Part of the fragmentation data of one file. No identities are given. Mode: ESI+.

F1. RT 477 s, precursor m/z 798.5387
| mass/charge | I(rel) % |
| :-: | :-: |
| 798.5410 | 100 |
| 739.4676 | 29 |

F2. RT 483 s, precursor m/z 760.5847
| mass/charge | I(rel) % |
| :-: | :-: |
| 760.5847 | 100 |
| 84.5096 | 5 |

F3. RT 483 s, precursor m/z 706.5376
| mass/charge | I(rel) % |
| :-: | :-: |
| 706.5376 | 100 |

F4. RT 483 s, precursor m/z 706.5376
| mass/charge | I(rel) % |
| :-: | :-: |
| 184.0733 | 100 |
| 706.5369 | 69 |

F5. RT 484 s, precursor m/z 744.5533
| mass/charge | I(rel) % |
| :-: | :-: |
| 744.5533 | 100 |

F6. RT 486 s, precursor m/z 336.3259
| mass/charge | I(rel) % |
| :-: | :-: |
| 336.3263 | 100 |
| 319.2994 | 40 |

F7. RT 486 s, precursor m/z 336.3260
| mass/charge | I(rel) % |
| :-: | :-: |
| 336.3262 | 100 |
| 319.2996 | 49 |

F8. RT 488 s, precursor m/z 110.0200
| mass/charge | I(rel) % |
| :-: | :-: |
| 110.0201 | 100 |
| 87.0041 | 77 |
| 77.9988 | 30 |
| 42.0339 | 10 |
| 99.0134 | 7 |
| 90.0084 | 6 |
| 68.9933 | 4 |
| 98.0138 | 3 |
| 96.0093 | 3 |
| 89.0083 | 3 |

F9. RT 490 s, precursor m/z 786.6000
| mass/charge | I(rel) % |
| :-: | :-: |
| 786.6000 | 100 |

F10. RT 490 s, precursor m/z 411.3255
| mass/charge | I(rel) % |
| :-: | :-: |
| 411.3257 | 100 |
| 69.0699 | 51 |

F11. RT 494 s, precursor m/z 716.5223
| mass/charge | I(rel) % |
| :-: | :-: |
| 716.5223 | 100 |

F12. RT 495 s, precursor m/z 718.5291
| mass/charge | I(rel) % |
| :-: | :-: |
| 716.5223 | 100 |
| 718.5292 | 12 |

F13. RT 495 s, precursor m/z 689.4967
| mass/charge | I(rel) % |
| :-: | :-: |
| 549.4876 | 100 |
| 548.4753 | 28 |

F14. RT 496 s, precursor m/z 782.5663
| mass/charge | I(rel) % |
| :-: | :-: |
| 782.5664 | 100 |

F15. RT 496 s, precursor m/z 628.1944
| mass/charge | I(rel) % |
| :-: | :-: |
| 628.1945 | 100 |

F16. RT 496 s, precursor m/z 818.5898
| mass/charge | I(rel) % |
| :-: | :-: |
| 184.0734 | 100 |
| 818.5893 | 85 |

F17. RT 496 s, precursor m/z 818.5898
| mass/charge | I(rel) % |
| :-: | :-: |
| 818.5894 | 100 |
| 184.0734 | 96 |

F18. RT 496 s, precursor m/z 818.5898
| mass/charge | I(rel) % |
| :-: | :-: |
| 184.0735 | 100 |
| 818.5889 | 98 |

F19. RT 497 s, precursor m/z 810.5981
| mass/charge | I(rel) % |
| :-: | :-: |
| 782.5665 | 100 |
| 783.5697 | 47 |
| 810.5981 | 45 |
| 784.5743 | 13 |

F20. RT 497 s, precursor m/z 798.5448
| mass/charge | I(rel) % |
| :-: | :-: |
| 739.4666 | 100 |
| 798.5402 | 92 |

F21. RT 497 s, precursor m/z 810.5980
| mass/charge | I(rel) % |
| :-: | :-: |
| 810.5975 | 100 |
| 751.5244 | 56 |
| 86.0964 | 27 |
| 627.5315 | 26 |
| 146.9819 | 26 |

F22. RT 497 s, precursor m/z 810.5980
| mass/charge | I(rel) % |
| :-: | :-: |
| 810.5978 | 100 |
| 751.5245 | 57 |

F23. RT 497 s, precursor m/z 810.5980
| mass/charge | I(rel) % |
| :-: | :-: |
| 810.5978 | 100 |
| 751.5244 | 55 |

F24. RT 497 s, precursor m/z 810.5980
| mass/charge | I(rel) % |
| :-: | :-: |
| 810.5978 | 100 |
| 751.5244 | 58 |

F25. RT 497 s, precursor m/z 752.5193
| mass/charge | I(rel) % |
| :-: | :-: |
| 752.5193 | 100 |

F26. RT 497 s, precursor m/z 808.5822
| mass/charge | I(rel) % |
| :-: | :-: |
| 808.5822 | 100 |

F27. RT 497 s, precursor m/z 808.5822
| mass/charge | I(rel) % |
| :-: | :-: |
| 808.5823 | 100 |
| 749.5081 | 20 |

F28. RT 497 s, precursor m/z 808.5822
| mass/charge | I(rel) % |
| :-: | :-: |
| 808.5819 | 100 |
| 749.5087 | 17 |

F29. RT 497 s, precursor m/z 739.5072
| mass/charge | I(rel) % |
| :-: | :-: |
| 738.5038 | 100 |
| 739.5073 | 43 |

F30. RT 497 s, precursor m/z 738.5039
| mass/charge | I(rel) % |
| :-: | :-: |
| 738.5034 | 100 |
| 164.0084 | 19 |

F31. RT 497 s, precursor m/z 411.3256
| mass/charge | I(rel) % |
| :-: | :-: |
| 411.3255 | 100 |

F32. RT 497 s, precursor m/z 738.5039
| mass/charge | I(rel) % |
| :-: | :-: |
| 738.5039 | 100 |
| 164.0084 | 59 |

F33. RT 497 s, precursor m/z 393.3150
| mass/charge | I(rel) % |
| :-: | :-: |
| 393.3150 | 100 |

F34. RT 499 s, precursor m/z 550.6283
| mass/charge | I(rel) % |
| :-: | :-: |
| 550.6278 | 100 |
| 298.3467 | 18 |

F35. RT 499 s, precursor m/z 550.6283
| mass/charge | I(rel) % |
| :-: | :-: |
| 550.6279 | 100 |
| 298.3470 | 17 |

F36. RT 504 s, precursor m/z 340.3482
| mass/charge | I(rel) % |
| :-: | :-: |
| 338.3417 | 100 |
| 340.3482 | 3 |

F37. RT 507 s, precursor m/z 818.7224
| mass/charge | I(rel) % |
| :-: | :-: |
| 818.7225 | 100 |

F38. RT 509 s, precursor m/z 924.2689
| mass/charge | I(rel) % |
| :-: | :-: |
| 924.2690 | 100 |

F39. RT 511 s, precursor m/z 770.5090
| mass/charge | I(rel) % |
| :-: | :-: |
| 770.5070 | 100 |
| 711.4357 | 29 |

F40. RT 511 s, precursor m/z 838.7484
| mass/charge | I(rel) % |
| :-: | :-: |
| 838.7485 | 100 |

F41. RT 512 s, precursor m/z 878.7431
| mass/charge | I(rel) % |
| :-: | :-: |
| 878.7429 | 100 |

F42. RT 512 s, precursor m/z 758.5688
| mass/charge | I(rel) % |
| :-: | :-: |
| 758.5688 | 100 |

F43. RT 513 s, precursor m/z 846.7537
| mass/charge | I(rel) % |
| :-: | :-: |
| 846.7538 | 100 |

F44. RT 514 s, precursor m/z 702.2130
| mass/charge | I(rel) % |
| :-: | :-: |
| 702.2131 | 100 |

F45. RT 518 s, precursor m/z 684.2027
| mass/charge | I(rel) % |
| :-: | :-: |
| 684.2023 | 100 |
| 429.0885 | 54 |

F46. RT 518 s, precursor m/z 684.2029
| mass/charge | I(rel) % |
| :-: | :-: |
| 684.2021 | 100 |
| 429.0884 | 53 |

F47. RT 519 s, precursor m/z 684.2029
| mass/charge | I(rel) % |
| :-: | :-: |
| 429.0885 | 100 |

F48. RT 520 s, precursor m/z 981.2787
| mass/charge | I(rel) % |
| :-: | :-: |
| 980.2780 | 100 |
| 981.2788 | 95 |

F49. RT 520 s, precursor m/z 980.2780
| mass/charge | I(rel) % |
| :-: | :-: |
| 980.2773 | 100 |
| 429.0884 | 36 |
| 299.0617 | 34 |
| 355.0697 | 29 |
| 503.1072 | 22 |
| 221.0846 | 15 |
| 239.0950 | 15 |
| 359.0286 | 14 |
| 149.0449 | 14 |
| 225.0430 | 13 |
| 281.0509 | 11 |
| 167.0554 | 8 |
| 285.0097 | 7 |
| 415.0358 | 7 |

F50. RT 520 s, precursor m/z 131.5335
| mass/charge | I(rel) % |
| :-: | :-: |
| 111.0203 | 100 |
| 112.0179 | 18 |
| 88.0043 | 17 |
| 86.0965 | 8 |

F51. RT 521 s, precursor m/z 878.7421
| mass/charge | I(rel) % |
| :-: | :-: |
| 878.7422 | 100 |

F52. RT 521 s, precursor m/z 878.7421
| mass/charge | I(rel) % |
| :-: | :-: |
| 547.4716 | 100 |
| 878.7482 | 20 |
| 801.6953 | 8 |
| 548.4749 | 7 |
| 95.0854 | 4 |
| 121.1011 | 4 |
| 607.4911 | 4 |
| 135.1167 | 3 |
| 575.5049 | 3 |

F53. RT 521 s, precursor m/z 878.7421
| mass/charge | I(rel) % |
| :-: | :-: |
| 547.4716 | 100 |
| 878.7513 | 21 |
| 548.4745 | 7 |
| 801.6954 | 7 |

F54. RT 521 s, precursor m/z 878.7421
| mass/charge | I(rel) % |
| :-: | :-: |
| 547.4719 | 100 |
| 878.7458 | 18 |
| 548.4753 | 8 |

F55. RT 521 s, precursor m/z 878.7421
| mass/charge | I(rel) % |
| :-: | :-: |
| 547.4716 | 100 |
| 878.7549 | 21 |

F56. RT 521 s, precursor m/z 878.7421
| mass/charge | I(rel) % |
| :-: | :-: |
| 547.4716 | 100 |

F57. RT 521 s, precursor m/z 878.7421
| mass/charge | I(rel) % |
| :-: | :-: |
| 547.4717 | 100 |
| 878.7452 | 21 |

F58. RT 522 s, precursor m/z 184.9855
| mass/charge | I(rel) % |
| :-: | :-: |
| 184.9856 | 100 |
| 161.9696 | 88 |

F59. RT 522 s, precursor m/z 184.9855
| mass/charge | I(rel) % |
| :-: | :-: |
| 184.9855 | 100 |
| 161.9695 | 84 |

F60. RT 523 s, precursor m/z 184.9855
| mass/charge | I(rel) % |
| :-: | :-: |
| 184.9856 | 100 |
| 161.9696 | 92 |

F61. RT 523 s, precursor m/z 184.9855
| mass/charge | I(rel) % |
| :-: | :-: |
| 184.9856 | 100 |
| 161.9696 | 78 |

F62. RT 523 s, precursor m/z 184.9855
| mass/charge | I(rel) % |
| :-: | :-: |
| 184.9856 | 100 |
| 161.9696 | 85 |

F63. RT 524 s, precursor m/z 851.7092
| mass/charge | I(rel) % |
| :-: | :-: |
| 851.7088 | 100 |

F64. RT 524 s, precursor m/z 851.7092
| mass/charge | I(rel) % |
| :-: | :-: |
| 851.7093 | 100 |
| 94.6354 | 5 |

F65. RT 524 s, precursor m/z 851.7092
| mass/charge | I(rel) % |
| :-: | :-: |
| 851.7092 | 100 |
| 94.6354 | 5 |

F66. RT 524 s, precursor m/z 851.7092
| mass/charge | I(rel) % |
| :-: | :-: |
| 851.7090 | 100 |
| 94.6353 | 5 |

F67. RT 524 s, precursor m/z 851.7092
| mass/charge | I(rel) % |
| :-: | :-: |
| 851.7094 | 100 |

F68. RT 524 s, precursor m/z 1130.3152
| mass/charge | I(rel) % |
| :-: | :-: |
| 1130.3149 | 100 |
| 1128.3158 | 95 |

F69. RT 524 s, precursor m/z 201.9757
| mass/charge | I(rel) % |
| :-: | :-: |
| 178.9597 | 100 |
| 201.9760 | 58 |
| 114.9563 | 51 |
| 132.9671 | 17 |
| 160.9490 | 16 |

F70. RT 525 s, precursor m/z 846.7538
| mass/charge | I(rel) % |
| :-: | :-: |
| 846.7539 | 100 |

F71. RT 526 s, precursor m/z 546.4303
| mass/charge | I(rel) % |
| :-: | :-: |
| 546.4300 | 100 |
| 150.0549 | 63 |

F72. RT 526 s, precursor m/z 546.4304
| mass/charge | I(rel) % |
| :-: | :-: |
| 546.4301 | 100 |
| 150.0550 | 56 |

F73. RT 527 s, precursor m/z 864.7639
| mass/charge | I(rel) % |
| :-: | :-: |
| 864.7641 | 100 |

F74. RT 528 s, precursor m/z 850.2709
| mass/charge | I(rel) % |
| :-: | :-: |
| 848.2711 | 100 |
| 850.2709 | 66 |

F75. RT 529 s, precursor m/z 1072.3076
| mass/charge | I(rel) % |
| :-: | :-: |
| 355.0701 | 100 |
| 285.0096 | 48 |
| 299.0616 | 47 |
| 429.0887 | 46 |
| 225.0429 | 46 |
| 371.1013 | 43 |
| 149.0449 | 31 |
| 359.0283 | 27 |
| 268.9785 | 23 |
| 281.0513 | 22 |
| 266.9992 | 19 |
| 283.0304 | 18 |
| 445.1203 | 14 |

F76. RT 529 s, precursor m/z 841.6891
| mass/charge | I(rel) % |
| :-: | :-: |
| 841.6886 | 100 |

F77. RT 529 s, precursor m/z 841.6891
| mass/charge | I(rel) % |
| :-: | :-: |
| 841.6884 | 100 |

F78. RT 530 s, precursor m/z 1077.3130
| mass/charge | I(rel) % |
| :-: | :-: |
| 1073.3085 | 100 |
| 1074.3070 | 99 |
| 1072.3077 | 94 |
| 1075.3065 | 63 |
| 1077.3127 | 15 |

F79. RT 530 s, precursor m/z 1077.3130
| mass/charge | I(rel) % |
| :-: | :-: |
| 1077.2665 | 100 |

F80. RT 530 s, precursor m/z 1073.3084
| mass/charge | I(rel) % |
| :-: | :-: |
| 355.0700 | 100 |
| 371.1012 | 73 |
| 1073.3090 | 65 |
| 356.0707 | 48 |
| 429.0886 | 45 |
| 285.0098 | 41 |
| 299.0617 | 41 |
| 372.1021 | 40 |
| 445.1201 | 37 |
| 359.0285 | 32 |
| 430.0893 | 31 |
| 446.1209 | 25 |
| 281.0513 | 22 |
| 149.0450 | 20 |

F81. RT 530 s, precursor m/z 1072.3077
| mass/charge | I(rel) % |
| :-: | :-: |
| 1072.3079 | 100 |

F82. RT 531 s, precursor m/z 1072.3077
| mass/charge | I(rel) % |
| :-: | :-: |
| 355.0698 | 100 |
| 371.1012 | 92 |
| 1072.3156 | 78 |
| 429.0887 | 51 |
| 445.1199 | 49 |
| 299.0615 | 41 |
| 285.0096 | 38 |
| 359.0283 | 33 |
| 503.1071 | 17 |
| 225.0427 | 16 |
| 1037.2687 | 16 |
| 356.0700 | 15 |
| 372.1017 | 15 |
| 281.0508 | 15 |

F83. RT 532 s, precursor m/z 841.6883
| mass/charge | I(rel) % |
| :-: | :-: |
| 841.6892 | 100 |

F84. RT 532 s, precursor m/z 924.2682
| mass/charge | I(rel) % |
| :-: | :-: |
| 924.2687 | 100 |

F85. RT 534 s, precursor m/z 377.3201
| mass/charge | I(rel) % |
| :-: | :-: |
| 377.3186 | 100 |
| 69.0699 | 63 |

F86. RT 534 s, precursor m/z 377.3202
| mass/charge | I(rel) % |
| :-: | :-: |
| 69.0699 | 100 |

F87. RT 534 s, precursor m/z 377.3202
| mass/charge | I(rel) % |
| :-: | :-: |
| 377.3218 | 100 |
| 69.0699 | 49 |

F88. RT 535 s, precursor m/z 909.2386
| mass/charge | I(rel) % |
| :-: | :-: |
| 909.2393 | 100 |
| 355.0699 | 42 |
| 371.1011 | 34 |

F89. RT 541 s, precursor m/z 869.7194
| mass/charge | I(rel) % |
| :-: | :-: |
| 869.7199 | 100 |
| 96.6366 | 5 |

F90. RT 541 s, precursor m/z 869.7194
| mass/charge | I(rel) % |
| :-: | :-: |
| 869.7198 | 100 |
| 96.6366 | 5 |

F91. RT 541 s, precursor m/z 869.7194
| mass/charge | I(rel) % |
| :-: | :-: |
| 869.7197 | 100 |
| 96.6366 | 5 |
